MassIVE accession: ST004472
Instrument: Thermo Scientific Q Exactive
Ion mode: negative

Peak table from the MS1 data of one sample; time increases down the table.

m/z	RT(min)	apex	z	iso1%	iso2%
124.052	10.82	2.6e5	-	-	-
116.032	10.82	2.3e5	-	-	-
116.112	10.82	2.1e5	-	-	-
141.070	10.85	1.2e5	-	-	-
537.664	10.85	1.2e5	2	52	-
116.032	10.86	2.5e5	-	-	-
116.032	10.90	2.6e5	-	-	-
123.963	10.90	2.3e5	-	-	-
179.988	10.91	1.3e5	-	-	-
140.962	10.91	1.1e5	-	-	-
116.031	10.92	2.0e5	-	-	-
141.070	10.93	1.2e5	-	-	-
180.143	10.94	1.3e5	-	-	-
209.949	10.94	2.7e5	1	15	-
116.032	10.97	2.9e5	-	-	-
123.963	10.97	2.2e5	-	-	-
179.990	10.97	1.4e5	-	-	-
140.963	10.97	1.2e5	-	-	-
116.033	10.99	3.0e5	-	-	-
116.112	11.02	3.0e5	-	-	-
119.947	11.02	1.8e5	-	-	-
124.051	11.02	2.2e5	-	-	-
163.040	11.03	1.9e5	-	-	-
262.069	11.05	2.7e5	1	11	-
119.050	11.05	1.4e5	1	17	-
327.063	11.06	1.7e5	-	-	-
526.166	11.06	1.2e5	-	-	-
514.672	11.07	1.2e5	-	-	-
93.034	11.08	1.4e5	-	-	-
116.111	11.08	3.1e5	-	-	-
124.051	11.08	2.2e5	-	-	-
525.664	11.09	2.5e5	-	-	-
116.031	11.10	3.5e5	-	-	-
123.963	11.10	2.3e5	-	-	-
179.988	11.10	1.5e5	-	-	-
140.963	11.10	1.3e5	-	-	-
124.052	11.11	1.9e5	-	-	-
141.069	11.13	1.2e5	-	-	-
179.990	11.17	1.4e5	-	-	-
501.665	11.19	2.0e5	-	-	-
513.664	11.19	1.5e5	-	-	-
208.934	11.19	1.4e5	-	-	-
235.953	11.20	3.2e5	-	-	-
278.000	11.21	1.3e5	-	-	-
124.052	11.22	2.5e5	-	-	-
225.015	11.22	4.4e5	-	-	-
116.111	11.23	3.3e5	-	-	-
116.030	11.23	1.7e5	-	-	-
180.145	11.24	1.4e5	-	-	-
222.015	11.24	1.2e5	-	-	-
116.112	11.25	3.7e5	-	-	-
124.984	11.26	1.7e5	-	-	-
210.999	11.29	2.0e5	-	-	-
141.071	11.29	1.3e5	-	-	-
524.656	11.31	2.1e5	2	48	-
183.004	11.35	1.5e5	-	-	-
116.030	11.36	1.7e5	-	-	-
116.112	11.37	3.9e5	-	-	-
418.000	11.37	1.4e5	-	-	-
140.963	11.38	1.6e5	-	-	-
141.069	11.40	1.5e5	-	-	-
156.990	11.41	7.0e5	-	-	-
116.111	11.41	4.4e5	-	-	-
116.033	11.41	1.4e5	-	-	-
123.963	11.42	3.4e5	-	-	-
127.001	11.42	1.2e5	-	-	-
223.020	11.42	1.2e5	-	-	-
143.021	11.46	1.2e5	-	-	-
116.031	11.47	5.0e5	-	-	-
290.103	11.47	2.2e5	-	-	-
124.051	11.49	4.1e5	-	-	-
116.112	11.50	5.2e5	-	-	-
142.020	11.51	5.3e5	-	-	-
352.121	11.51	3.9e5	1	10	8
223.138	11.51	2.5e5	-	-	-
198.074	11.52	6.1e5	1	9	-
283.028	11.52	1.2e5	-	-	-
116.030	11.53	3.8e5	-	-	-
258.083	11.53	2.4e5	1	13	16
263.068	11.53	1.2e5	-	-	-
234.975	11.53	1.2e5	-	-	-
419.667	11.53	1.1e5	2	38	-
123.962	11.54	4.9e5	-	-	-
116.112	11.54	6.5e5	-	-	-
217.003	11.55	9.1e5	1	7	-
124.052	11.55	4.9e5	-	-	-
220.049	11.56	4.7e5	-	-	-
111.020	11.56	2.0e5	-	-	-
140.964	11.56	1.5e5	-	-	-
116.032	11.57	7.7e5	1	6	7
314.119	11.57	5.7e5	1	6	-
115.040	11.57	5.6e5	-	-	-
145.025	11.57	1.9e5	-	-	-
136.051	11.58	1.9e5	-	-	-
384.088	11.58	1.4e5	-	-	-
123.963	11.59	8.4e5	-	-	-
83.025	11.59	5.6e5	-	-	-
196.061	11.59	4.3e5	1	12	-
146.046	11.59	9.5e5	1	7	-
116.111	11.59	8.8e5	-	-	-
238.095	11.59	8.6e5	-	-	-
423.175	11.59	6.2e5	-	-	-
134.047	11.59	4.6e5	-	-	-
239.087	11.59	4.3e5	-	-	-
185.022	11.59	4.0e5	-	-	-
94.972	11.59	1.5e5	-	-	-
116.035	11.60	3.7e5	-	-	-
112.040	11.60	3.7e5	-	-	-
675.095	11.60	2.3e5	-	-	-
196.072	11.60	1.8e5	-	-	-
158.020	11.60	2.2e5	-	-	-
111.020	11.60	2.1e5	-	-	-
523.127	11.61	3.1e5	-	-	-
126.019	11.61	2.0e5	-	-	-
144.030	11.61	4.3e5	-	-	-
136.051	11.61	2.5e5	-	-	-
139.051	11.61	1.6e5	-	-	-
357.109	11.61	1.3e5	-	-	-
250.068	11.61	1.2e5	-	-	-
515.101	11.61	1.1e5	-	-	-
173.081	11.61	1.1e5	-	-	-
362.106	11.62	9.5e5	1	11	9
361.075	11.62	6.0e5	-	-	-
261.028	11.62	3.1e5	-	-	-
546.154	11.62	1.9e5	-	-	-
128.082	11.62	1.2e5	-	-	-
485.085	11.62	4.3e5	1	20	-
81.953	11.62	3.0e5	-	-	-
221.066	11.62	2.4e5	-	-	-
105.019	11.62	2.0e5	-	-	-
266.019	11.62	1.6e5	-	-	-
279.094	11.62	1.5e5	-	-	-
336.842	11.62	1.2e5	-	-	-
232.102	11.62	1.1e5	-	-	-
73.029	11.63	4.5e5	-	-	-
199.969	11.63	4.2e5	-	-	-
112.040	11.63	4.2e5	-	-	-
624.065	11.63	2.8e5	1	17	21
111.020	11.63	2.1e5	-	-	-
342.083	11.63	1.4e5	-	-	-
874.094	11.63	1.3e5	1	37	39
96.960	11.63	1.1e5	-	-	-
206.010	11.63	5.7e5	-	-	-
117.069	11.63	3.0e5	-	-	-
341.113	11.63	2.6e5	-	-	-
356.113	11.63	1.7e5	-	-	-
374.036	11.63	1.3e5	-	-	-
499.051	11.64	7.5e5	1	11	18
749.080	11.64	1.9e5	-	-	-
125.004	11.64	6.0e5	-	-	-
106.981	11.64	4.1e5	-	-	-
587.073	11.64	1.3e5	-	-	-
119.035	11.65	2.7e5	-	-	-
173.093	11.65	2.3e5	-	-	-
312.087	11.65	2.0e5	-	-	-
185.155	11.65	1.8e5	-	-	-
117.037	11.65	1.5e5	-	-	-
217.102	11.65	1.3e5	-	-	-
80.965	11.65	1.2e5	-	-	-
306.048	11.67	7.2e5	-	-	-
150.023	11.67	1.8e5	-	-	-
259.039	11.67	1.3e5	-	-	-
90.019	11.68	4.0e5	-	-	-
184.997	11.68	1.8e5	-	-	-
307.040	11.69	3.1e5	-	-	-
309.087	11.69	2.9e5	-	-	-
83.025	11.69	5.6e5	-	-	-
212.059	11.69	1.2e5	-	-	-
136.051	11.70	6.9e5	-	-	-
105.989	11.70	6.8e5	-	-	-
131.035	11.70	3.1e5	-	-	-
167.013	11.70	2.0e5	-	-	-
116.031	11.70	8.6e5	-	-	-
117.037	11.70	2.1e5	-	-	-
521.033	11.70	1.7e5	-	-	-
370.057	11.71	1.3e5	-	-	-
134.047	11.72	3.8e5	-	-	-
165.019	11.72	2.4e5	-	-	-
116.032	11.73	7.1e5	-	-	-
124.052	11.73	4.2e5	-	-	-
301.152	11.73	2.8e5	-	-	-
208.985	11.74	3.1e5	-	-	-
221.156	11.74	2.2e5	-	-	-
392.040	11.74	1.3e5	-	-	-
336.060	11.74	1.3e5	-	-	-
378.149	11.74	4.4e5	-	-	-
185.156	11.74	3.5e5	-	-	-
184.994	11.74	3.3e5	-	-	-
220.945	11.74	2.4e5	-	-	-
92.005	11.74	1.2e5	-	-	-
116.032	11.76	6.1e5	-	-	-
134.047	11.76	4.2e5	-	-	-
366.150	11.77	2.9e5	1	16	-
304.061	11.77	1.3e5	-	-	-
182.971	11.77	1.8e5	-	-	-
92.062	11.77	1.7e5	-	-	-
116.112	11.78	6.1e5	-	-	-
117.038	11.78	3.4e5	-	-	-
134.894	11.78	3.2e5	-	-	-
92.928	11.78	2.4e5	-	-	-
162.839	11.78	2.3e5	-	-	-
94.925	11.78	1.8e5	-	-	-
160.842	11.78	1.7e5	-	-	-
223.156	11.78	1.6e5	-	-	-
220.950	11.79	3.8e5	-	-	-
292.061	11.79	3.0e5	-	-	-
222.945	11.79	1.2e5	-	-	-
122.976	11.79	7.5e5	-	-	-
227.067	11.79	2.9e5	1	14	-
124.991	11.79	2.2e5	-	-	-
121.972	11.79	1.7e5	-	-	-
135.971	11.80	3.1e5	-	-	-
184.997	11.81	4.6e5	-	-	-
327.046	11.81	1.7e5	-	-	-
92.007	11.81	1.7e5	-	-	-
378.140	11.81	1.7e5	-	-	-
244.977	11.81	1.5e5	-	-	-
173.056	11.81	3.9e5	-	-	-
148.051	11.81	3.2e5	-	-	-
159.030	11.81	2.9e5	-	-	-
72.993	11.81	2.8e5	-	-	-
518.101	11.81	2.2e5	1	22	-
106.041	11.81	2.1e5	-	-	-
247.949	11.81	1.3e5	-	-	-
248.196	11.83	1.3e5	-	-	-
116.031	11.85	2.9e5	-	-	-
191.019	11.85	2.1e5	-	-	-
171.066	11.85	1.6e5	-	-	-
221.155	11.86	3.0e5	-	-	-
306.040	11.86	6.2e5	-	-	-
184.997	11.86	5.8e5	-	-	-
72.993	11.86	2.8e5	-	-	-
89.024	11.87	8.2e5	-	-	-
74.999	11.87	3.9e5	-	-	-
220.950	11.87	3.9e5	-	-	-
222.946	11.87	1.2e5	-	-	-
77.015	11.87	1.2e5	-	-	-
185.155	11.87	6.3e5	-	-	-
221.158	11.87	4.8e5	-	-	-
92.062	11.87	2.4e5	-	-	-
245.220	11.87	2.2e5	-	-	-
167.021	11.87	1.8e5	-	-	-
74.044	11.87	1.3e5	-	-	-
83.025	11.88	4.5e5	-	-	-
134.047	11.88	4.0e5	-	-	-
184.994	11.89	7.1e5	-	-	-
92.006	11.89	2.7e5	-	-	-
87.009	11.89	2.4e5	-	-	-
156.027	11.89	1.4e5	-	-	-
89.024	11.89	8.5e5	-	-	-
220.947	11.89	4.7e5	-	-	-
74.999	11.89	4.5e5	-	-	-
244.974	11.89	2.4e5	-	-	-
222.943	11.89	1.5e5	-	-	-
91.031	11.90	7.2e5	-	-	-
148.051	11.90	4.1e5	-	-	-
146.966	11.90	3.8e5	-	-	-
247.949	11.90	1.4e5	-	-	-
184.997	11.90	6.2e5	-	-	-
73.020	11.90	3.7e5	-	-	-
87.027	11.90	2.8e5	-	-	-
253.086	11.90	1.4e5	-	-	-
185.157	11.91	6.7e5	-	-	-
116.112	11.91	2.0e5	-	-	-
129.019	11.91	1.6e5	-	-	-
74.044	11.91	1.4e5	-	-	-
89.024	11.92	8.9e5	-	-	-
73.029	11.93	5.2e5	-	-	-
221.156	11.93	4.3e5	-	-	-
122.045	11.93	4.4e5	-	-	-
146.966	11.93	3.6e5	-	-	-
92.063	11.94	2.8e5	-	-	-
245.220	11.94	2.4e5	-	-	-
74.044	11.94	1.6e5	-	-	-
223.156	11.94	1.5e5	-	-	-
131.044	11.94	4.2e5	-	-	-
100.030	11.95	5.4e5	-	-	-
134.047	11.95	4.2e5	-	-	-
114.056	11.95	2.3e5	-	-	-
184.994	11.95	7.5e5	-	-	-
116.972	11.95	2.9e5	-	-	-
92.006	11.95	2.7e5	-	-	-
116.031	11.95	1.5e5	-	-	-
105.989	11.96	5.9e5	-	-	-
244.975	11.96	2.3e5	-	-	-
74.003	11.96	1.6e5	-	-	-
153.058	11.96	1.1e5	-	-	-
118.000	11.96	1.1e5	-	-	-
245.222	11.96	2.2e5	-	-	-
248.199	11.96	1.4e5	-	-	-
184.997	11.97	7.0e5	-	-	-
220.950	11.97	4.3e5	-	-	-
73.020	11.97	3.3e5	-	-	-
92.007	11.97	2.5e5	-	-	-
247.949	11.97	1.4e5	-	-	-
222.945	11.97	1.4e5	-	-	-
116.112	11.97	1.3e5	-	-	-
94.030	11.98	3.6e5	-	-	-
221.155	11.99	3.9e5	-	-	-
77.015	11.99	1.2e5	-	-	-
74.999	12.00	4.7e5	-	-	-
185.157	12.00	7.5e5	-	-	-
100.030	12.00	5.9e5	-	-	-
221.158	12.01	5.1e5	-	-	-
223.056	12.01	6.1e5	-	-	-
220.946	12.01	4.9e5	-	-	-
74.044	12.02	1.5e5	-	-	-
92.063	12.03	2.9e5	-	-	-
327.088	12.03	1.3e5	-	-	-
118.083	12.03	1.1e5	-	-	-
114.056	12.03	2.8e5	-	-	-
223.155	12.03	1.7e5	-	-	-
131.044	12.04	4.4e5	-	-	-
185.155	12.04	8.1e5	-	-	-
91.031	12.04	7.2e5	-	-	-
128.071	12.04	3.5e5	-	-	-
156.027	12.04	1.6e5	-	-	-
184.994	12.05	8.7e5	-	-	-
220.946	12.05	5.6e5	-	-	-
74.999	12.05	5.0e5	-	-	-
92.006	12.05	3.1e5	-	-	-
222.942	12.05	1.9e5	-	-	-
74.003	12.05	1.8e5	-	-	-
247.945	12.05	1.7e5	-	-	-
117.999	12.05	1.3e5	-	-	-
123.004	12.05	1.2e5	-	-	-
105.003	12.05	1.2e5	-	-	-
134.047	12.05	3.9e5	-	-	-
244.976	12.05	2.9e5	-	-	-
106.041	12.05	1.1e5	-	-	-
148.051	12.06	4.4e5	-	-	-
73.020	12.06	4.1e5	-	-	-
290.088	12.06	1.8e5	-	-	-
153.059	12.06	1.3e5	-	-	-
92.062	12.06	2.9e5	-	-	-
104.062	12.06	1.2e5	-	-	-
89.024	12.07	9.2e5	-	-	-
87.027	12.07	2.7e5	-	-	-
350.109	12.08	7.1e5	-	-	-
73.020	12.08	4.1e5	-	-	-
245.218	12.08	3.1e5	-	-	-
165.019	12.08	2.4e5	-	-	-
248.195	12.08	1.8e5	-	-	-
74.044	12.08	1.7e5	-	-	-
114.936	12.08	1.4e5	-	-	-
118.082	12.08	1.3e5	-	-	-
242.052	12.09	2.7e5	-	-	-
241.012	12.09	7.4e5	1	8	-
250.076	12.09	3.8e5	-	-	-
225.054	12.09	2.8e5	-	-	-
217.030	12.09	2.7e5	-	-	-
153.058	12.09	1.3e5	-	-	-
259.076	12.09	1.2e5	-	-	-
215.033	12.10	7.8e5	-	-	-
223.056	12.10	6.3e5	-	-	-
131.044	12.10	5.0e5	-	-	-
267.079	12.10	2.7e5	-	-	-
243.090	12.10	1.1e5	-	-	-
287.090	12.10	1.1e5	-	-	-
89.024	12.10	8.2e5	-	-	-
105.989	12.10	6.3e5	-	-	-
92.063	12.10	3.1e5	-	-	-
222.945	12.10	1.6e5	-	-	-
248.199	12.10	1.6e5	-	-	-
77.015	12.10	1.4e5	-	-	-
105.072	12.10	1.2e5	-	-	-
123.091	12.11	1.3e5	-	-	-
187.097	12.11	1.8e5	-	-	-
185.155	12.12	8.4e5	-	-	-
118.000	12.12	1.4e5	-	-	-
91.031	12.12	8.6e5	-	-	-
370.156	12.12	7.3e5	-	-	-
219.046	12.12	2.1e5	-	-	-
135.048	12.12	1.9e5	-	-	-
327.100	12.13	4.6e5	1	4	-
123.004	12.13	1.3e5	-	-	-
73.020	12.13	4.5e5	-	-	-
134.047	12.13	4.2e5	-	-	-
116.035	12.14	1.2e5	-	-	-
135.030	12.14	3.4e5	-	-	-
115.076	12.14	3.2e5	-	-	-
431.180	12.14	1.3e5	-	-	-
239.077	12.15	4.7e5	-	-	-
105.989	12.16	6.1e5	-	-	-
74.999	12.16	5.5e5	-	-	-
119.035	12.16	2.6e5	-	-	-
125.018	12.16	2.2e5	-	-	-
365.139	12.16	1.5e5	-	-	-
373.164	12.16	1.4e5	-	-	-
117.038	12.16	7.1e5	-	-	-
148.051	12.16	5.2e5	-	-	-
83.025	12.16	4.2e5	-	-	-
161.045	12.16	1.9e5	-	-	-
76.039	12.17	2.3e5	-	-	-
89.024	12.17	8.7e5	-	-	-
100.030	12.17	6.5e5	-	-	-
131.044	12.17	6.0e5	-	-	-
73.020	12.17	4.3e5	-	-	-
156.027	12.17	1.4e5	-	-	-
122.045	12.18	5.2e5	-	-	-
